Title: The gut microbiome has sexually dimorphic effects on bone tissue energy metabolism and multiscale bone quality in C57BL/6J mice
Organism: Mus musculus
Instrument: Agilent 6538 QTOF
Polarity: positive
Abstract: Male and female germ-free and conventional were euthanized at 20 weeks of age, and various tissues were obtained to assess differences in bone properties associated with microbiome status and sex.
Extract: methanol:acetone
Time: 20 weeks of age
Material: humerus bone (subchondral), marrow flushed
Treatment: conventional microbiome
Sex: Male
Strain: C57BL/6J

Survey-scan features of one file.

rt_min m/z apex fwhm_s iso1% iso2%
10.24 124.175 1.1e3 7 - -
10.26 102.053 1.5e3 34 - -
10.29 125.960 2.0e3 10 - -
10.29 305.148 1.7e3 33 - -
10.29 413.261 1.6e3 93 - -
10.29 159.965 1.1e3 12 - -
10.31 121.086 2.2e3 45 - -
10.31 241.877 1.9e3 57 - -
10.31 164.925 1.0e3 16 - -
10.33 113.939 2.4e3 16 - -
10.33 110.956 1.4e3 7 - -
10.33 220.880 1.2e3 10 - -
10.35 126.961 3.8e3 33 - -
10.35 141.957 3.4e3 18 - -
10.35 230.092 1.6e3 33 - -
10.35 200.852 1.5e3 50 - -
10.35 172.856 1.4e3 14 - -
10.35 246.857 1.3e3 16 - -
10.35 198.125 1.2e3 8 - -
10.38 129.098 1.6e3 37 - -
10.38 124.163 1.5e3 11 - -
10.38 116.970 1.2e3 22 - -
10.40 231.905 3.4e3 108 - -
10.40 205.905 3.2e3 116 - -
10.40 111.940 3.1e3 116 - -
10.42 120.964 2.9e3 10 - -
10.42 112.109 1.5e3 64 - -
10.42 161.101 1.4e3 11 - -
10.45 115.960 3.3e3 15 - -
10.45 116.069 1.6e3 12 - -
10.45 197.910 1.2e3 11 - -
10.47 132.899 1.4e3 16 - -
10.47 124.229 8.8e2 12 - -
10.49 217.097 3.8e3 22 - -
10.49 204.884 2.6e3 29 - -
10.49 170.087 1.5e3 18 - -
10.49 172.861 1.4e3 25 - -
10.49 243.936 1.3e3 38 - -
10.51 130.084 1.8e3 27 - -
10.51 241.882 1.4e3 11 - -
10.54 229.080 1.4e3 10 - -
10.56 108.961 3.7e3 10 - -
10.56 128.956 1.6e3 10 - -
10.56 301.134 1.1e3 12 - -
10.60 120.968 3.7e3 19 - -
10.63 221.874 1.3e3 7 - -
10.65 102.937 1.8e3 23 - -
10.65 324.886 1.1e3 15 - -
10.67 285.271 1.6e3 34 - -
10.67 124.272 8.0e2 12 - -
10.70 305.154 2.2e3 34 - -
10.70 139.104 2.0e3 20 - -
10.70 109.099 1.2e3 10 - -
10.70 226.173 9.4e2 14 - -
10.74 194.932 1.4e3 10 - -
10.74 1221.976 1.2e3 46 - -
10.74 116.947 1.0e3 20 - -
10.76 113.939 2.0e3 16 - -
10.76 122.080 1.6e3 12 - -
10.76 126.023 1.3e3 22 - -
10.76 175.915 1.2e3 33 - -
10.76 220.875 1.2e3 18 - -
10.79 214.910 4.5e3 10 - -
10.79 126.965 2.5e3 10 - -
10.79 158.946 8.3e2 14 - -
10.81 166.133 1.8e3 14 - -
10.81 126.997 1.8e3 76 - -
10.83 141.933 1.4e3 64 - -
10.83 112.046 1.2e3 23 - -
10.83 100.074 1.0e3 10 - -
10.85 126.961 3.3e3 10 - -
10.85 213.881 1.6e3 12 - -
10.88 102.053 2.0e3 20 - -
10.88 110.974 1.7e3 16 - -
10.88 125.960 1.3e3 45 - -
10.88 282.902 1.3e3 18 - -
10.90 245.095 1.1e3 27 - -
10.90 578.063 9.9e2 5 - -
10.92 134.891 1.7e3 10 - -
10.92 152.901 1.1e3 11 - -
10.94 136.927 8.1e3 450 - -
10.94 123.054 3.1e3 45 - -
10.94 140.915 1.7e3 30 - -
10.97 161.101 9.6e2 7 - -
10.99 124.175 9.0e2 11 - -
11.01 301.134 1.1e3 12 - -
11.04 126.965 2.6e3 11 - -
11.04 113.939 1.9e3 11 - -
11.04 139.117 1.6e3 29 - -
11.04 230.092 1.5e3 38 - -
11.04 158.972 1.1e3 11 - -
11.06 161.977 1.6e3 42 - -
11.08 125.014 1.7e3 7 - -
11.08 194.932 1.7e3 29 - -
11.08 121.086 1.3e3 42 - -
11.10 166.128 2.2e3 22 - -
11.10 305.154 1.9e3 25 - -
11.10 241.125 1.5e3 22 - -
11.10 132.899 1.2e3 37 - -
11.10 131.959 1.1e3 29 - -
11.10 353.263 1.0e3 27 - -
11.13 170.069 6.7e3 14 - -
11.13 229.085 6.0e3 14 - -
11.13 126.023 4.2e3 11 - -
11.13 127.028 2.1e3 20 - -
11.13 248.055 1.6e3 11 - -
11.17 157.886 1.2e3 22 - -
11.19 600.076 1.4e3 7 - -
11.19 295.188 1.2e3 16 - -
11.22 152.901 1.3e3 15 - -
11.24 161.977 1.5e3 22 - -
11.24 112.109 1.1e3 14 - -
11.26 108.957 4.1e3 84 - -
11.26 126.961 3.2e3 19 - -
11.26 204.884 1.8e3 72 - -
11.26 113.935 1.7e3 42 - -
11.26 305.148 1.7e3 26 - -
11.29 166.133 1.9e3 8 - -
11.29 285.276 1.7e3 27 - -
11.29 220.927 1.2e3 15 - -
11.31 241.125 1.1e3 10 - -
11.33 139.104 1.5e3 34 - -
11.33 102.053 1.5e3 22 - -
11.33 323.221 1.0e3 8 - -
11.38 115.956 2.8e3 35 - -
11.38 240.839 8.9e2 11 - -
11.40 110.970 1.6e3 14 - -
11.42 297.164 1.5e3 14 - -
11.42 200.852 1.2e3 12 - -
11.42 229.080 1.1e3 10 - -
11.42 102.937 1.0e3 20 - -
11.44 120.964 3.4e3 110 - -
11.44 118.907 2.0e3 8 - -
11.44 125.960 1.3e3 11 - -
11.49 137.102 4.2e3 7 - -
11.49 158.959 1.4e3 27 - -
11.49 236.851 1.2e3 11 - -
11.51 185.095 2.1e3 8 - -
11.51 243.936 1.8e3 53 - -
11.51 107.070 1.4e3 15 - -
11.51 261.054 1.1e3 5 - -
11.56 285.271 1.9e3 7 - -
11.56 130.155 1.5e3 136 - -
11.56 193.991 1.1e3 23 - -
11.56 178.884 9.8e2 12 - -
11.60 110.974 1.3e3 15 - -
11.60 133.072 1.3e3 22 - -
11.60 124.160 1.1e3 35 - -
11.60 198.125 8.8e2 19 - -
11.63 166.128 1.9e3 19 - -
11.63 213.886 1.4e3 30 - -
11.63 1521.948 8.7e2 29 - -
11.67 301.140 9.1e2 12 - -
11.69 193.928 9.4e2 10 - -
11.72 217.097 4.5e3 69 - -
11.72 140.915 1.9e3 41 - -
11.72 123.050 1.6e3 7 - -
11.72 288.912 1.3e3 19 - -
11.72 161.977 1.2e3 19 - -
11.72 353.263 1.2e3 8 - -
11.74 213.881 1.7e3 8 - -
11.74 164.925 1.5e3 104 - -
11.74 116.928 1.3e3 34 - -
11.78 124.959 4.9e3 15 - -
11.78 100.939 1.2e3 11 - -
11.78 112.109 1.1e3 14 - -
11.81 137.106 4.1e3 19 - -
11.81 262.918 1.4e3 116 - -
11.85 217.103 3.9e3 10 - -
11.85 248.893 2.2e3 93 - -
11.85 121.086 1.2e3 18 - -
11.88 175.915 9.0e2 11 - -
11.90 241.877 1.3e3 53 - -
11.92 102.127 2.2e3 16 - -
11.92 124.276 8.5e2 12 - -
11.92 154.890 7.2e2 8 - -
11.94 184.883 3.7e3 241 - -
11.94 126.997 1.7e3 90 - -
11.94 113.939 1.5e3 12 - -
11.94 144.986 8.0e2 12 - -
11.97 156.887 7.9e3 245 - -
11.97 166.128 1.8e3 31 - -
11.97 256.902 1.3e3 26 - -
11.97 102.937 1.2e3 12 - -
11.97 221.874 1.2e3 10 - -
11.97 134.891 1.1e3 31 - -
11.99 128.960 1.6e3 15 - -
11.99 245.095 1.2e3 11 - -
11.99 215.083 1.1e3 23 - -
11.99 132.899 9.1e2 11 - -
12.01 213.886 1.7e3 42 - -
12.01 128.948 1.5e3 42 - -
12.01 297.164 1.3e3 23 - -
12.06 175.118 1.0e3 14 - -
12.08 285.276 2.2e3 44 - -
12.13 132.063 1.1e3 11 - -
12.15 175.915 9.0e2 19 - -
12.17 305.148 1.7e3 16 - -
12.17 105.940 1.5e3 16 - -
12.19 126.089 1.1e3 30 - -
